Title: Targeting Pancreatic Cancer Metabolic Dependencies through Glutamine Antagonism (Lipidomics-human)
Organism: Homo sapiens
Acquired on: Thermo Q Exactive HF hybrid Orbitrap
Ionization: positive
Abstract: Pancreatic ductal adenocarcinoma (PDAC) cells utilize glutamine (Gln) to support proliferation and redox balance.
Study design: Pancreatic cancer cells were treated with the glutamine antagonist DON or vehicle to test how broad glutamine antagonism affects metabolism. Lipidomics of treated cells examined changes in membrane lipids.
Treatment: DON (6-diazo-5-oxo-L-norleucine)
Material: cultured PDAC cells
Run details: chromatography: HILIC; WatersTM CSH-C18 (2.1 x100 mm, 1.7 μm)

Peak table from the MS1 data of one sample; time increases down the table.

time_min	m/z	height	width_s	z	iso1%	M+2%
7.51	73.0768	2.8e4	27	-	-	-
7.53	121.4494	1.4e5	5	-	-	-
7.53	77.7306	1.0e5	6	-	-	-
7.53	485.8969	5.0e4	4	-	-	-
7.53	89.0555	5.0e4	14	-	-	-
7.53	77.7651	4.2e4	9	-	-	-
7.53	110.0353	4.0e4	27	-	-	-
7.53	113.1077	4.0e4	54	-	-	-
7.53	101.1078	3.1e4	18	-	-	-
7.53	199.0752	3.0e4	16	-	-	-
7.55	212.0392	1.4e5	47	-	-	-
7.55	193.0948	7.9e4	19	-	-	-
7.55	121.5145	6.8e4	19	-	-	-
7.55	340.1175	5.9e4	15	-	-	-
7.55	203.4319	4.9e4	15	-	-	-
7.55	157.0742	4.4e4	15	-	-	-
7.55	204.8171	3.8e4	15	-	-	-
7.55	132.0816	3.8e4	23	-	-	-
7.55	215.0942	3.5e4	81	-	-	-
7.55	319.0543	2.9e4	24	-	-	-
7.55	197.0531	2.8e4	14	-	-	-
7.57	110.0716	2.0e5	19	-	-	-
7.57	144.1020	1.7e5	19	-	-	-
7.57	205.1207	1.5e5	15	-	-	-
7.57	171.0765	1.5e5	15	-	-	-
7.57	121.4939	1.3e5	7	-	-	-
7.57	77.7533	1.0e5	5	-	-	-
7.57	77.7187	7.4e4	7	-	-	-
7.57	103.9558	6.2e4	41	-	-	-
7.57	164.0706	5.2e4	16	-	-	-
7.57	198.0877	3.9e4	6	-	-	-
7.57	300.1203	3.8e4	19	-	-	-
7.57	141.0658	3.5e4	20	-	-	-
7.57	182.0238	2.6e4	11	-	-	-
7.57	152.0318	2.5e4	9	-	-	-
7.57	279.1590	2.5e4	11	-	-	-
7.59	136.0637	1.8e5	14	-	-	-
7.59	292.0728	1.8e5	15	-	-	-
7.59	145.0496	8.1e4	16	-	-	-
7.59	121.4255	6.9e4	7	-	-	-
